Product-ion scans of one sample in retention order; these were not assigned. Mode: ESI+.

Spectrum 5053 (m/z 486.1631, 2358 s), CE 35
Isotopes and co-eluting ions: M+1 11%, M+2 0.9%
mz,intensity
307.0731,999
324.0240,39
336.3439,55
422.0068,76
424.3702,72
427.3414,39
442.7382,144
461.3147,64
467.4092,98
468.2593,319

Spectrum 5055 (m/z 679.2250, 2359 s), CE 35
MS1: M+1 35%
mz,intensity
217.1072,30
219.1724,64
251.0902,124
259.1628,29
279.1671,137
291.2196,201
311.1401,941
323.1955,999
341.2018,285
473.1537,29

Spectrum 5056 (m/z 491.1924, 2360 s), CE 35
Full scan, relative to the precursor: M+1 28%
mz,intensity
161.0668,433
162.0042,360
163.0267,785
164.0359,407
312.2291,519
324.2512,910
342.2104,575
456.2020,517
473.2918,425
474.3028,999

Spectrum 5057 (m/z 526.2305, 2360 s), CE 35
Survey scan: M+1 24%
mz,intensity
186.9871,340
263.1003,259
364.2457,999
365.1514,300
382.1848,246
423.9890,382
450.2300,414
480.1846,245
490.9218,261
508.2615,512

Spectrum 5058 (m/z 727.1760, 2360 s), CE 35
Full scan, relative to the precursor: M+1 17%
mz,intensity
317.0806,795
357.0240,58
433.1042,141
479.0884,91
546.4610,75
565.0912,999
665.5345,53
672.7639,131
708.4111,245
709.1373,52

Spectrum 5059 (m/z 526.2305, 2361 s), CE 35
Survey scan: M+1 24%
mz,intensity
349.1469,45
351.2657,999
363.3870,60
364.3145,95
365.2596,149
372.8086,56
462.2122,45
491.8813,48
503.5403,52
509.3394,141

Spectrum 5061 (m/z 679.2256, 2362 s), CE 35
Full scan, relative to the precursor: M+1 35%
mz,intensity
202.0630,29
219.0322,32
231.0188,37
251.1543,97
279.0823,147
291.1703,151
295.1292,30
311.1920,783
323.2175,999
341.1218,308

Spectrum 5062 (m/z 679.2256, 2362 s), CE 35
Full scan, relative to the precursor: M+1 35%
mz,intensity
252.0714,51
279.0839,109
291.2532,228
311.2160,999
312.1766,315
323.1947,904
324.2327,199
341.1709,251
469.5258,57
662.3154,77

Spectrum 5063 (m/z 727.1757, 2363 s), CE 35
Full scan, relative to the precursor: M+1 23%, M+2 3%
mz,intensity
317.2444,819
426.7151,59
433.4357,150
479.1957,284
491.5572,67
565.1781,999
595.1357,88
604.1636,67
665.2581,72
708.2816,88

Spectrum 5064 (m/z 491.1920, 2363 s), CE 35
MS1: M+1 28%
mz,intensity
161.1017,139
162.0609,111
162.9599,262
163.9907,171
313.0886,151
323.1205,130
325.2229,198
342.2754,102
457.2146,228
475.1456,999

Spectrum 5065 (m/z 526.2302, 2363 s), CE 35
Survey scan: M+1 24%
mz,intensity
187.0450,79
347.1740,86
351.3116,999
363.1942,122
365.1060,434
398.2480,113
454.5520,85
488.8251,70
509.2199,512
510.2254,72

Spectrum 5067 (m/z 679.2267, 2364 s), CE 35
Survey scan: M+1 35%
mz,intensity
219.0766,37
251.2043,85
259.1380,40
279.1858,159
291.1508,210
311.1425,920
323.2141,999
341.2181,327
660.0742,50
661.0510,45

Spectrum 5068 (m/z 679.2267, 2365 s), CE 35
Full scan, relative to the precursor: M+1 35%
mz,intensity
291.1579,151
311.1586,999
312.2838,475
323.2580,783
324.2323,624
341.0733,417
342.3640,179
635.5460,108
661.6145,202
662.2599,92

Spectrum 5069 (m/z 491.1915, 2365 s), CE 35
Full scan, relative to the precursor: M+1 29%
mz,intensity
163.1009,437
163.9758,231
312.3338,192
313.2083,221
323.1759,177
324.1575,285
325.2008,346
457.3066,249
474.2458,245
475.2222,999

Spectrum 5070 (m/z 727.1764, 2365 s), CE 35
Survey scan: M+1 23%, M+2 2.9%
mz,intensity
317.1521,491
357.3121,77
381.3629,41
461.3327,81
479.2333,123
564.0474,99
565.2033,999
570.3004,38
595.1582,67
709.2338,164

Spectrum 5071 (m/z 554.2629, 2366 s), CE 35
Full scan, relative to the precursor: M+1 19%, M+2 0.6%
mz,intensity
311.1794,357
323.2451,418
341.0521,738
359.1320,212
373.2411,151
473.2921,189
490.5446,140
491.1764,999
535.3174,96
536.2736,200

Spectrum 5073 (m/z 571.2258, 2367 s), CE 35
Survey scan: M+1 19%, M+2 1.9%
mz,intensity
231.1523,263
315.1633,192
341.1299,189
359.0095,370
377.0828,999
394.9989,522
406.7066,284
424.9384,217
552.4228,882
553.2399,471

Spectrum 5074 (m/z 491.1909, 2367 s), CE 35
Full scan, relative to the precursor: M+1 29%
mz,intensity
161.0164,451
162.9319,509
164.0572,200
312.2473,225
313.2580,208
323.1848,392
324.1701,174
325.1182,446
457.3382,479
475.2337,999

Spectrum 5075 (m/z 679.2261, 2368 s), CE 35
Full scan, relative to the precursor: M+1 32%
mz,intensity
251.1101,201
291.1181,145
311.1570,999
312.2592,425
323.2161,934
324.2120,505
341.2036,362
474.4763,121
661.5443,301
662.4144,194

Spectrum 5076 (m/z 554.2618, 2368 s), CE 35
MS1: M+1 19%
mz,intensity
161.0863,147
311.2055,502
323.2307,624
341.0750,750
359.0374,224
422.0819,100
473.3702,147
491.0964,999
535.2525,111
536.3184,174

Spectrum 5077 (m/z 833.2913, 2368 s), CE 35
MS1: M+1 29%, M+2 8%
mz,intensity
474.2557,381
533.4382,409
545.1519,350
579.1594,378
626.6982,380
634.9525,623
649.5045,409
784.1616,350
814.1744,999
815.1804,544

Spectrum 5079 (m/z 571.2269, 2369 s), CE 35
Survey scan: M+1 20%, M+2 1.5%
mz,intensity
231.1415,79
359.0927,126
377.0471,999
394.9564,341
407.1260,89
425.0945,165
516.5308,114
534.9860,126
552.4636,675
553.2042,496

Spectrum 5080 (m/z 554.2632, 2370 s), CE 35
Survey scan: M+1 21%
mz,intensity
161.0078,128
216.9721,131
311.1417,380
323.2405,569
341.2116,624
359.0336,317
473.1793,181
490.3663,132
491.1208,999
535.7148,131

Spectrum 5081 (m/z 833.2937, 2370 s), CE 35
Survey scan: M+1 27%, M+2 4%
mz,intensity
579.3690,167
593.4279,206
644.6227,166
652.6736,242
701.1700,181
769.2191,231
802.4758,220
804.1138,368
814.2483,999
815.4719,173

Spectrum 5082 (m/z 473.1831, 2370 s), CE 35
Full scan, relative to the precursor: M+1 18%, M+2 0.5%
mz,intensity
187.0907,81
279.1769,117
291.2123,186
311.1288,673
323.2143,999
340.6541,72
341.2896,327
353.2620,82
437.2481,183
455.2379,381

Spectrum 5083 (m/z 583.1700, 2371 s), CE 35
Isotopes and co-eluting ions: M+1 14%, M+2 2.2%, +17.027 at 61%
mz,intensity
227.2455,491
385.3081,332
403.2729,355
421.4240,379
507.8318,549
557.0727,305
560.9105,341
564.3168,999
565.3013,675
573.6689,777

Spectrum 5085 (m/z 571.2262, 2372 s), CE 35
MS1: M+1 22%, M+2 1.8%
mz,intensity
231.1241,222
359.0741,339
377.1040,784
388.8619,86
394.8915,315
406.7812,139
424.9014,262
534.7786,106
552.2455,305
553.0251,999

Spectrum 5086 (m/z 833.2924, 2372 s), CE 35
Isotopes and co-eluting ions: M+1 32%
mz,intensity
475.2395,490
528.2059,465
657.4722,592
670.3901,686
699.4844,465
726.5451,693
775.3301,848
814.3798,707
815.0087,679
815.6280,999

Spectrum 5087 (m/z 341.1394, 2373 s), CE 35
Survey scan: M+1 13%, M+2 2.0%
mz,intensity
136.9235,344
161.0025,131
175.0010,119
187.0384,43
217.0355,60
263.1222,52
291.2143,328
309.1711,191
311.1134,274
323.1513,999

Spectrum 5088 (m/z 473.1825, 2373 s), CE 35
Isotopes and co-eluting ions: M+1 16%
mz,intensity
217.0466,65
279.1199,53
291.1451,103
310.3605,57
311.2134,651
323.1542,999
341.2267,282
383.0594,65
437.1906,70
455.1772,387

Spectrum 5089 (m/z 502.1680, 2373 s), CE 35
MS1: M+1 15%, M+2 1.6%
mz,intensity
161.1204,37
181.0555,67
193.1153,145
310.0456,999
372.9258,32
396.2393,35
397.3402,205
398.4016,26
483.4365,50
484.2926,48

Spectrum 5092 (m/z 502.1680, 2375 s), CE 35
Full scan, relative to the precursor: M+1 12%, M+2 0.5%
mz,intensity
161.0572,42
181.0204,72
193.0666,174
310.0557,999
372.9150,31
396.3532,73
397.4076,225
398.4109,51
483.4153,63
484.2686,33

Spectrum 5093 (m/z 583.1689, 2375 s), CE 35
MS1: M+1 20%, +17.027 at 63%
mz,intensity
227.2875,196
402.3395,297
420.2141,231
449.7517,369
496.4664,218
509.0490,218
519.3266,197
564.2913,274
565.3661,999
572.0613,380

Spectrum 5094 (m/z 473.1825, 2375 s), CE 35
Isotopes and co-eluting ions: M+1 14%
mz,intensity
291.1821,171
310.2763,84
311.2012,714
313.2350,84
323.2489,999
341.2331,312
353.2330,121
437.2427,152
443.4243,78
455.3106,428

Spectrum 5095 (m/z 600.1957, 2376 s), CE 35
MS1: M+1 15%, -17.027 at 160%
mz,intensity
247.2546,430
428.7821,264
444.8746,297
518.1646,230
526.9984,250
564.3551,286
581.6674,444
582.4777,999
591.0582,235
591.9982,202

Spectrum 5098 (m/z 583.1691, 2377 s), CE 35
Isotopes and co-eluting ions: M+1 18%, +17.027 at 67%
mz,intensity
246.9493,194
291.2205,192
415.2986,272
438.2665,228
461.1436,200
527.2192,272
529.2767,341
545.2397,190
564.4459,959
565.3427,999

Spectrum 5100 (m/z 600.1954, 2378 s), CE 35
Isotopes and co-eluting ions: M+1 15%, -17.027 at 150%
mz,intensity
216.2721,336
264.9864,293
292.2639,294
526.9089,303
540.4399,360
556.7034,628
564.1506,366
566.5790,303
568.9184,911
582.3936,999

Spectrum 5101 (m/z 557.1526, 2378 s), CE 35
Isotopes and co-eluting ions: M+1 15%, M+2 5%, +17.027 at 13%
mz,intensity
343.2007,77
395.0720,999
441.2162,76
458.1547,53
492.4175,214
493.0485,119
511.2241,62
538.2607,307
539.3968,347
547.7123,117

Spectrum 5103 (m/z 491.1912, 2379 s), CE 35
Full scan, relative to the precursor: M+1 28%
mz,intensity
161.0298,611
162.9964,959
175.0202,186
187.1198,272
216.9556,205
311.1954,755
323.1304,999
341.1802,595
455.1722,410
473.2067,609

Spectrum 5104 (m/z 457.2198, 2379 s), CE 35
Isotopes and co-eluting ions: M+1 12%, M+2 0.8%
mz,intensity
129.9949,44
249.1009,999
411.1125,82
413.3050,17
426.2283,107
438.6918,21
439.3625,28

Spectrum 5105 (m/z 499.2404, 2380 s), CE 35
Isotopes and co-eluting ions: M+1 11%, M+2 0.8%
mz,intensity
161.0471,42
319.2109,80
333.2082,102
335.1594,234
337.0916,61
445.1795,41
463.2659,237
469.0179,76
481.2026,999
490.3436,93

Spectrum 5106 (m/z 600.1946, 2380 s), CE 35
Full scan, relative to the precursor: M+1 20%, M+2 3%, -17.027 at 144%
mz,intensity
256.8177,150
388.7610,174
438.4208,215
468.1087,194
521.7466,169
526.3965,395
564.3178,211
568.1019,150
581.4197,772
582.2588,999

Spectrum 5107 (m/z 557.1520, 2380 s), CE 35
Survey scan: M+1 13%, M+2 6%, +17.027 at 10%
mz,intensity
325.3381,191
344.8367,143
395.1062,999
457.2592,193
473.5710,165
482.2113,178
492.2841,296
521.1845,176
538.3299,939
539.4133,747

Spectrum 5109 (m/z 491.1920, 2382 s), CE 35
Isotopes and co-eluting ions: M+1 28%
mz,intensity
160.9831,477
163.0009,999
174.9818,233
187.0773,206
217.1666,281
311.1709,751
323.2432,956
341.0058,468
455.2313,434
473.2769,460

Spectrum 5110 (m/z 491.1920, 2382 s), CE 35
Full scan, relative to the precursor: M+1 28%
mz,intensity
162.0055,312
162.9778,782
164.0271,479
312.3062,313
323.3740,366
324.2674,999
342.1092,363
438.4018,268
456.2225,813
474.3025,718

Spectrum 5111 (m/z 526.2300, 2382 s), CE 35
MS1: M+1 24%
mz,intensity
209.2455,239
298.9258,323
312.3759,239
363.1183,284
365.2172,999
462.3599,300
476.5109,262
490.4233,320
507.9951,223
517.2190,625

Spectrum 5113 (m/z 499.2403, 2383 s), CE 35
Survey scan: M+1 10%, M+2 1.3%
mz,intensity
335.1161,216
337.2038,56
413.1866,91
435.2860,56
463.3663,244
480.6673,243
481.3109,999
488.8670,66
490.0400,77
490.8336,61

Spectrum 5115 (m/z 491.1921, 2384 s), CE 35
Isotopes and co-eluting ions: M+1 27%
mz,intensity
161.0888,423
163.0037,954
217.1547,189
311.2145,999
323.2823,561
341.2065,414
443.0908,128
455.2999,410
471.5445,160
473.1043,637

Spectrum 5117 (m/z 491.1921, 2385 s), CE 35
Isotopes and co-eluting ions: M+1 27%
mz,intensity
229.1496,248
289.1498,251
324.2068,617
345.0997,212
454.4016,276
461.2844,212
472.1319,246
474.3100,999
475.6770,226
484.0971,448

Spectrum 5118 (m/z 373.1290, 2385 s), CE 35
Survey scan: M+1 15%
mz,intensity
175.0856,35
219.0119,135
311.1265,35
313.2944,54
323.1382,34
325.2177,125
329.1012,77
343.1605,751
355.2151,999
363.9192,28

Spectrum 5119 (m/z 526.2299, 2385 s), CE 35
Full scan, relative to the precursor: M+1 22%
mz,intensity
169.2110,206
334.9434,220
364.1866,153
365.2516,999
402.7630,130
404.9823,211
475.4128,221
477.2541,138
508.3437,682
509.4954,402

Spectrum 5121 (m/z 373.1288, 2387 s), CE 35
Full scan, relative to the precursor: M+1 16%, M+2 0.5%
mz,intensity
219.1060,193
299.1539,81
311.2701,61
313.2049,68
323.1566,46
325.2165,167
329.1147,49
337.2316,45
343.1048,756
355.2294,999

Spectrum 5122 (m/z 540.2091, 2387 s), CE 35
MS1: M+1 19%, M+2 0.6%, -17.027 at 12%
mz,intensity
257.2352,207
321.3111,347
382.3557,573
420.1469,200
468.2908,328
474.7572,434
508.6048,234
521.7367,460
522.4678,999
523.3564,419

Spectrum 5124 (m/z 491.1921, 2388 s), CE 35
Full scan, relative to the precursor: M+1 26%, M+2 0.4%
mz,intensity
363.3765,277
369.3499,347
386.3884,300
404.4082,347
427.4975,393
431.4017,234
473.1078,484
474.4070,851
477.0965,485
483.0633,999

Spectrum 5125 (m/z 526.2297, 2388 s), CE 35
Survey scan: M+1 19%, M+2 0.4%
mz,intensity
172.8472,251
186.9695,279
300.0494,204
308.1322,190
365.0964,999
395.3063,204
397.7994,332
420.2786,227
446.1957,256
467.5348,199

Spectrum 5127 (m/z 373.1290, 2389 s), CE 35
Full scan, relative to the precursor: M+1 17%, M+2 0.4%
mz,intensity
175.0235,23
200.9915,28
219.0717,231
313.1925,60
323.0907,29
325.1836,121
329.1808,31
337.2236,30
343.0956,999
355.2015,995

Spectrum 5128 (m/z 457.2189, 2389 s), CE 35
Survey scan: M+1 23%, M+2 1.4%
mz,intensity
130.0461,26
249.0858,999
250.1236,392
411.2103,76
412.2133,63
426.2391,81
427.3199,51
440.2109,17

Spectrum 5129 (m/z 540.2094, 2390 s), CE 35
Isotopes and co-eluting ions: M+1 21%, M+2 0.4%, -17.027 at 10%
mz,intensity
205.8935,621
283.2724,480
295.2484,490
301.2475,437
413.3575,396
471.5183,407
487.3759,604
503.3557,436
521.5042,999
522.4649,857

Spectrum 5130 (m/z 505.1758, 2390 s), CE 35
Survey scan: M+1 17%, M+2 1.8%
mz,intensity
343.0285,110
357.0579,63
376.2892,92
418.2115,142
435.1605,60
440.2731,138
459.2939,999
460.4594,213
461.2759,279
487.2430,205

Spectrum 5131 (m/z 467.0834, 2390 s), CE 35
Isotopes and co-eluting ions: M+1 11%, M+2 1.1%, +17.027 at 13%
mz,intensity
404.4141,330
405.3854,223
406.2758,214
420.3620,999
421.3705,347
422.4328,718
423.4528,238
448.4160,959
449.3961,583
456.4708,131

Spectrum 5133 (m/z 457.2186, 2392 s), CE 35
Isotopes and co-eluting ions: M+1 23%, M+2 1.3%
mz,intensity
130.0044,26
249.1158,999
250.1246,494
411.1621,79
412.1843,76
426.2346,65
427.3319,57
440.3806,14

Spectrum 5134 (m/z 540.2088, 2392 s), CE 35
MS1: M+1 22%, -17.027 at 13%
mz,intensity
237.2137,144
323.3107,152
377.9885,429
382.1572,297
458.5540,247
496.2554,152
504.4756,188
509.7205,172
519.7994,333
522.2607,999

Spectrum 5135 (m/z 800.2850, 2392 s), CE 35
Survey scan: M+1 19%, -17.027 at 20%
mz,intensity
230.9426,176
249.0274,140
319.2204,298
357.1396,95
374.9454,379
392.9188,999
410.8963,745
423.1204,223
441.0154,164
458.8965,255

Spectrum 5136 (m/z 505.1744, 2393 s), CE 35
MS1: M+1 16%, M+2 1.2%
mz,intensity
177.0567,130
191.0565,99
257.1814,124
329.1719,113
342.9622,218
357.3478,97
372.9944,121
459.1925,718
461.1728,999
487.3045,470

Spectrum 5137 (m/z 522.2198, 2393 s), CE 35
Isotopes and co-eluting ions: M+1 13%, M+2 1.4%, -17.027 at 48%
mz,intensity
345.2976,395
389.2165,117
393.1687,130
422.2844,140
442.3415,118
503.4379,944
504.3571,999
505.5591,150
512.7278,130
513.6829,343

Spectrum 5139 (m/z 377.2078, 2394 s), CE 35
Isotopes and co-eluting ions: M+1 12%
mz,intensity
176.9884,17
234.1109,999
303.2040,656

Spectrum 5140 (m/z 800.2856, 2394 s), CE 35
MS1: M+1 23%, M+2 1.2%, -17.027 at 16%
mz,intensity
230.9699,291
249.0174,183
319.2256,280
374.9781,402
392.4503,248
393.0945,885
410.9401,999
458.1553,142
459.0674,294
782.2667,167

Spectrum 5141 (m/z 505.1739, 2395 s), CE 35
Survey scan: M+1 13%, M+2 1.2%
mz,intensity
220.9990,162
263.0756,520
297.1792,282
325.2828,223
357.3217,333
382.8744,170
459.3996,437
461.1126,999
469.4588,374
487.3156,956

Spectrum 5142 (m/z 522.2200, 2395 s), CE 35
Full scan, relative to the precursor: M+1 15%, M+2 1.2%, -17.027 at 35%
mz,intensity
180.9351,402
298.1524,168
441.2413,185
475.5316,166
478.0884,187
486.4338,160
493.9243,206
503.5352,999
504.3765,972
513.4138,933

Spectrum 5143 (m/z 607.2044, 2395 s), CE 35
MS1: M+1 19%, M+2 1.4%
mz,intensity
329.4005,115
344.2623,240
411.0142,98
431.2618,138
559.1988,151
561.1183,636
562.7488,135
571.1608,335
588.5261,295
589.3760,999

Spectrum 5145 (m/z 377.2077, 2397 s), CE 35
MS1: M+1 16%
mz,intensity
177.0604,20
201.1691,12
227.1692,10
234.1013,999
303.1855,602

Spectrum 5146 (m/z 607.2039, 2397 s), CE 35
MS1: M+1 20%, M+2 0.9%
mz,intensity
344.2707,190
369.2173,67
429.0201,100
501.0344,96
553.4836,82
561.1974,552
571.3185,108
588.4714,267
589.2990,999
590.4183,179

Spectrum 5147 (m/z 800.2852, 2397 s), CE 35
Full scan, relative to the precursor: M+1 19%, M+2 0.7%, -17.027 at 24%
mz,intensity
231.1497,344
248.9780,142
319.0214,255
374.8432,373
392.9387,874
405.0464,266
410.8112,999
423.1805,160
440.8376,369
459.0714,376

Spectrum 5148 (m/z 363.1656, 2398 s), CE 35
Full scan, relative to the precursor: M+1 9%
mz,intensity
155.1369,38
155.9986,33
182.9684,319
200.8985,113
275.1840,34
303.2380,53
317.2197,70
332.3977,30
345.1514,999
347.9440,30

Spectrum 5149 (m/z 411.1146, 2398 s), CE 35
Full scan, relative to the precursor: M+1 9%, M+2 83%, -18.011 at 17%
mz,intensity
129.9941,381
190.9816,32
249.1673,659
287.1440,320
291.2449,51
307.1703,999
325.2248,207
380.3091,242
393.0619,919
402.1210,48

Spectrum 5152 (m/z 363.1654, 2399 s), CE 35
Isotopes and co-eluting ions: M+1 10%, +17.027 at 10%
mz,intensity
154.9935,37
165.0529,57
182.9704,186
200.9617,96
303.2834,30
317.3743,56
327.2056,21
340.0147,23
345.2186,999
354.2322,66

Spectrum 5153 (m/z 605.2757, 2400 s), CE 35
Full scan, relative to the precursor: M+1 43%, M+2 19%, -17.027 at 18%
mz,intensity
431.1035,200
445.2471,120
487.1685,130
491.1667,158
561.0626,692
562.6253,101
570.2831,149
571.3659,274
588.3315,680
589.2381,999

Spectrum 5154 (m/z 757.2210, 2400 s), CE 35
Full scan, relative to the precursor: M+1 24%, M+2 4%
mz,intensity
301.2054,83
343.2564,10
445.1033,11
463.2111,512
595.2343,220
607.3301,21
624.5874,50
625.2887,999
721.2766,11
739.3384,16

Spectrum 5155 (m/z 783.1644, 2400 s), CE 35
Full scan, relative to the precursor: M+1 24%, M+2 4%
mz,intensity
287.1518,240
329.2282,45
449.2231,19
499.1426,12
517.1335,79
535.1291,999
559.2232,27
577.1559,42
747.0472,20
765.2336,31

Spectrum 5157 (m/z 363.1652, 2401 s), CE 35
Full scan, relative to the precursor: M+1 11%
mz,intensity
136.9644,20
154.9968,21
176.9048,13
182.9976,167
200.9649,140
303.3447,16
327.1909,19
345.1245,999
353.1729,11

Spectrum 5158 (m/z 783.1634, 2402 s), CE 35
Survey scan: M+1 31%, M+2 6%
mz,intensity
287.1577,301
329.2065,50
449.1835,16
499.2783,13
517.2552,86
535.1088,999
559.2442,29
577.1112,54
747.0855,18
765.1872,47

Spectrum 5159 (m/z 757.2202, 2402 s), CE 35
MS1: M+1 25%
mz,intensity
301.2200,78
463.2928,553
505.2280,14
577.5150,14
595.3500,216
607.3694,12
625.2848,999
637.2733,14
738.9887,29

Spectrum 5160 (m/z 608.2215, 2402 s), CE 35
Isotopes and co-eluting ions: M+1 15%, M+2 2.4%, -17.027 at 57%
mz,intensity
223.1093,109
230.9853,197
375.1401,325
393.0808,448
410.3071,134
410.9343,999
428.8970,206
589.5796,120
590.2585,273
590.9132,619

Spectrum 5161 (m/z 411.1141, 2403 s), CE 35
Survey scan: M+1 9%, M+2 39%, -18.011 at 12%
mz,intensity
130.0178,381
202.9810,173
249.2027,868
287.2435,252
307.2563,724
325.1383,143
380.2869,272
392.1897,178
393.1629,999
398.8021,134

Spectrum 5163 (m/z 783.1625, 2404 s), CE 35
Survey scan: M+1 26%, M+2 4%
mz,intensity
287.1615,322
329.1579,48
449.2107,29
499.2404,15
517.2117,76
535.1452,999
559.2350,25
577.1553,36
747.1488,15
765.0084,69

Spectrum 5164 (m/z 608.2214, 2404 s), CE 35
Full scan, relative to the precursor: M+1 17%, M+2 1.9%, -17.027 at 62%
mz,intensity
223.0913,108
230.9957,171
248.9687,69
374.9547,281
392.9026,593
410.1333,127
410.8687,999
428.9276,346
589.6633,235
590.7555,889

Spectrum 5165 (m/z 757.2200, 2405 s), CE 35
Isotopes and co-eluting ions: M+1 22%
mz,intensity
301.0705,77
433.2693,38
463.2704,587
594.6952,49
595.3845,179
607.4174,21
617.6182,15
625.2685,999
729.7477,16
738.7194,17

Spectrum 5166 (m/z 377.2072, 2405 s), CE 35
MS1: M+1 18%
mz,intensity
177.1234,22
201.2254,11
227.1011,10
234.1296,999
235.1235,224
303.2184,571
304.2021,184

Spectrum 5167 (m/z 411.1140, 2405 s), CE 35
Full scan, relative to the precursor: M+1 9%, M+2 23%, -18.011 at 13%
mz,intensity
130.0032,219
203.0218,639
204.0359,329
249.1653,687
287.1503,314
307.2391,513
325.2066,175
367.3102,256
393.1704,999
402.2618,195

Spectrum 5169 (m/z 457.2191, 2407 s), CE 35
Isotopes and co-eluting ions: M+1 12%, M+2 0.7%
mz,intensity
129.9677,25
249.1143,999
411.2386,129
413.3873,21
426.3115,119
438.3569,23
439.2241,44

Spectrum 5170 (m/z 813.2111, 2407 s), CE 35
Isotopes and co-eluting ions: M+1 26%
mz,intensity
271.1264,539
433.2020,667
519.2699,165
565.2409,26
595.1843,91
637.2051,82
651.1462,80
681.2522,999
727.2195,114
795.2617,33

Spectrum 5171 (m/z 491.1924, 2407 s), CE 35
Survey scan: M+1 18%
mz,intensity
163.0284,210
243.0678,205
315.2492,735
329.0311,390
447.2662,203
456.2604,262
463.4434,261
464.4868,194
473.2984,999
474.4479,314

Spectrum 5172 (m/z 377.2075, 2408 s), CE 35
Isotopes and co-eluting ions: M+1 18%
mz,intensity
177.0916,20
234.1277,999
235.1177,305
303.2293,564
304.1723,254

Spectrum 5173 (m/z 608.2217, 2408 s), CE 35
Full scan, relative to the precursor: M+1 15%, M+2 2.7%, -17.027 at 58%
mz,intensity
223.1349,124
231.0397,207
249.0368,97
375.0116,159
392.4794,126
393.1661,278
410.9456,999
428.8286,273
589.5848,180
590.5854,885

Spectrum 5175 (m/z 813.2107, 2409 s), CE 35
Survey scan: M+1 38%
mz,intensity
271.1706,571
433.1235,799
519.2198,141
565.2693,30
595.2639,95
637.2222,61
651.1339,65
663.2385,28
681.2018,999
727.1939,118

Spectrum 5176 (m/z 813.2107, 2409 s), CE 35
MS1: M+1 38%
mz,intensity
271.1022,601
433.1282,832
434.2177,157
519.1153,118
595.1619,83
637.1688,80
651.2054,83
681.1844,999
682.2974,239
727.1167,117

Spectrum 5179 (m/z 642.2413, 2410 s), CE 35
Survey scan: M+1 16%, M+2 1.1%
mz,intensity
233.0190,244
341.2050,288
379.1395,382
463.8647,258
465.0900,429
556.1557,475
559.0593,999
605.7188,242
606.6201,406
624.2745,901

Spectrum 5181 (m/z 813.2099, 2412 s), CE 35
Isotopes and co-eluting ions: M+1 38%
mz,intensity
271.0817,570
433.1479,797
519.1807,106
565.3069,25
595.1709,90
637.1144,63
651.2153,82
681.2486,999
727.1793,103
795.1158,24

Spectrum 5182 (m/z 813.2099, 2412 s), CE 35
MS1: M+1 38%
mz,intensity
271.1370,554
433.1758,764
434.2007,82
519.1978,100
595.1448,77
637.1696,67
651.2043,81
681.1956,999
682.2641,150
727.1642,133

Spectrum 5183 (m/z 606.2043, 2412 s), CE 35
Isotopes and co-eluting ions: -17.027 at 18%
mz,intensity
230.9835,248
375.0655,240
392.3047,477
393.1022,457
409.0692,352
410.7925,999
426.7731,295
587.3029,362
588.1884,421
588.9695,766

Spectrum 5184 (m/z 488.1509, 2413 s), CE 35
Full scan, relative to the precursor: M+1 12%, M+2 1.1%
mz,intensity
144.9578,29
179.0435,18
212.9668,181
256.2397,38
335.2220,42
341.7162,59
359.0523,999
413.1489,137
469.5198,32
470.3214,50

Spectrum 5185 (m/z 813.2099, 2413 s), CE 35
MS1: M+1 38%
mz,intensity
271.1075,552
272.0660,362
433.1206,419
434.1365,628
435.1392,243
652.1293,114
681.3608,292
682.2437,999
683.1575,485
728.0781,150

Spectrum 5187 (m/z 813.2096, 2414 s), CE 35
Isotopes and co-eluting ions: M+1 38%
mz,intensity
271.1098,586
433.1655,831
434.2756,83
519.1861,93
595.1508,101
637.1721,70
651.2058,81
681.1820,999
682.1863,148
727.1180,127

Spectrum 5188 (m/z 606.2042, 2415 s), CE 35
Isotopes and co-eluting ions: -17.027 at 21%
mz,intensity
231.0376,361
375.0165,290
392.3685,340
393.0665,697
408.9812,371
410.4507,308
411.0834,999
426.9257,391
587.2914,457
588.7194,894

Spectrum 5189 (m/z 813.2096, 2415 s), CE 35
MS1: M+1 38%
mz,intensity
271.1107,578
272.1635,390
433.1591,449
434.1251,666
435.2204,166
652.1210,102
681.3935,348
682.2065,999
683.2581,342
728.2285,120

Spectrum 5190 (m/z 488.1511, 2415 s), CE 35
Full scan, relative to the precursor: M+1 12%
mz,intensity
145.0237,29
179.0491,18
212.9616,195
256.1607,45
335.1073,28
341.3949,25
342.1483,52
359.0845,999
413.2141,83
470.2404,31

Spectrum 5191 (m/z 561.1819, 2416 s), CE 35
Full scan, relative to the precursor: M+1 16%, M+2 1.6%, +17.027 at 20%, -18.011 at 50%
mz,intensity
384.3516,235
398.1649,264
413.1702,160
414.3162,196
417.1448,222
485.9146,167
497.2155,204
542.3360,750
543.2789,999
551.7006,300

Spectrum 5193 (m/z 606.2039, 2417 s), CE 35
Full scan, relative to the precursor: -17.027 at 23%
mz,intensity
231.0295,335
249.0144,122
374.6708,232
392.4024,200
393.1174,616
408.7630,397
410.9754,890
426.8759,139
587.2236,270
588.6041,999

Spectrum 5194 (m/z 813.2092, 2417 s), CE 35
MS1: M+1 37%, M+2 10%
mz,intensity
271.1021,448
272.1705,339
433.1500,460
434.1447,630
435.2579,117
652.1924,103
681.2095,245
682.2181,999
683.1985,237
728.1387,121

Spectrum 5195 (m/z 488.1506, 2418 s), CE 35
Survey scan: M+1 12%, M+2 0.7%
mz,intensity
145.0724,26
179.0348,31
213.0087,158
256.1364,32
335.2865,27
341.9495,46
359.1423,999
413.1938,154
469.3961,36
470.3900,33

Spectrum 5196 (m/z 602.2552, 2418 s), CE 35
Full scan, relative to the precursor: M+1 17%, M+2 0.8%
mz,intensity
310.1346,158
386.3503,26
419.2480,83
436.2488,29
437.3252,176
455.1813,72
548.3060,116
560.9905,26
566.2667,899
584.2098,999

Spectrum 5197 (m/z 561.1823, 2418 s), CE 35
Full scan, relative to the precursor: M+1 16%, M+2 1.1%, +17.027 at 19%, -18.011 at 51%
mz,intensity
223.2145,143
380.7339,192
398.3469,196
427.6669,120
431.2211,292
525.3340,275
542.2491,999
543.2721,422
551.5667,192
552.5980,163

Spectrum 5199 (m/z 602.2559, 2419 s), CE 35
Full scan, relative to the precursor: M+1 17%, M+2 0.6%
mz,intensity
257.1182,44
310.1404,178
386.2047,62
419.2715,99
437.3428,225
455.2415,78
548.3937,146
566.3596,999
583.7225,186
584.3397,833

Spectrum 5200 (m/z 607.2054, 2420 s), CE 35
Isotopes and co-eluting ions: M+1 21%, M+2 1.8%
mz,intensity
231.0254,410
393.2112,377
394.0144,522
409.9644,620
411.2778,813
412.0150,427
571.3553,372
588.3201,764
589.0786,999
589.7554,848

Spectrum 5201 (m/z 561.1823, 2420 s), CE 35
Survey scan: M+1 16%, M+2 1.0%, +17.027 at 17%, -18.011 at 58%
mz,intensity
268.8289,130
380.7982,118
398.3583,227
431.1600,349
432.2760,265
494.5362,186
515.3339,162
524.8585,209
542.2955,748
543.1568,999

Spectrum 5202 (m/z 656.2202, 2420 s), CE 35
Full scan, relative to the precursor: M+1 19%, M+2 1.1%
mz,intensity
378.8991,616
494.3430,205
499.2082,151
529.3497,183
572.6440,561
585.2041,173
590.3267,999
612.3403,212
637.5276,494
638.4751,490

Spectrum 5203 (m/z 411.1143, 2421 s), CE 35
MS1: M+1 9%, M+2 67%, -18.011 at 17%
mz,intensity
177.0030,103
251.1431,170
289.1230,173
351.3316,118
368.4228,223
369.7987,129
394.2578,450
395.2512,999
398.3520,114
403.6712,197

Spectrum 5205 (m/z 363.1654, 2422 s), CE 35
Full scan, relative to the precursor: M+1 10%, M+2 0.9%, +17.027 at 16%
mz,intensity
120.9951,12
183.0388,280
200.9231,149
252.1752,16
278.1008,25
298.8495,21
303.1956,40
317.0661,16
327.1768,53
345.2562,999

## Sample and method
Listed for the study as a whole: Petroselinum crispum, blank sample
Acquired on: LTQ-FT (Thermo Fisher Scientific)
This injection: cultivar: Paramount; tissue: root; organism: Petroselinum crispum; treatment: cultivation shelf grown, 34S labeled
Data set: LC-MS analysis of parsley
